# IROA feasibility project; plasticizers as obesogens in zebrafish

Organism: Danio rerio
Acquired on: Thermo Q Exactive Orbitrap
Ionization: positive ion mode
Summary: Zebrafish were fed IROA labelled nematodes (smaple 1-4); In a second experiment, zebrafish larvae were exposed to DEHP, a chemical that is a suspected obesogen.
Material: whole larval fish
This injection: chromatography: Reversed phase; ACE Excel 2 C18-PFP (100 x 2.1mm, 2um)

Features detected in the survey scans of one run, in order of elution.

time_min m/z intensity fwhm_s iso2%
9.03 171.006 4.0e4 89 -
9.04 207.158 3.2e5 3 -
9.04 224.185 1.3e5 2 -
9.04 229.141 1.9e5 3 -
9.05 91.524 1.3e5 8 -
9.05 82.022 2.2e5 5 -
9.05 168.016 9.8e4 205 -
9.06 221.609 9.5e4 4 -
9.07 380.265 5.0e4 2 -
9.07 253.141 3.9e4 3 -
9.07 77.999 4.8e4 14 -
9.08 97.991 1.6e5 268 -
9.08 218.138 1.0e5 2 -
9.08 201.112 8.0e4 5 -
9.08 177.127 7.6e4 3 -
9.08 343.172 6.1e4 3 -
9.08 223.093 5.1e4 3 -
9.10 183.101 1.5e5 3 -
9.10 91.524 1.1e5 5 -
9.10 90.504 9.6e4 20 -
9.10 102.006 8.7e4 3 -
9.10 239.088 4.9e4 3 -
9.11 363.236 5.5e4 2 -
9.12 399.199 5.7e4 3 -
9.12 70.514 4.9e4 16 -
9.13 82.022 2.0e5 2 -
9.13 73.532 7.5e4 6 -
9.13 83.037 6.2e4 5 -
9.14 277.104 8.4e4 8 -
9.14 248.111 1.5e5 3 -
9.14 236.110 1.1e5 2 -
9.14 102.063 6.3e4 5 -
9.14 272.148 5.0e4 4 -
9.15 256.129 3.0e5 3 -
9.15 202.122 2.5e5 3 8
9.15 255.122 5.4e4 6 -
9.15 173.051 4.2e4 3 -
9.15 329.156 3.3e5 3 -
9.15 244.128 2.2e5 2 -
9.15 190.105 6.9e4 2 -
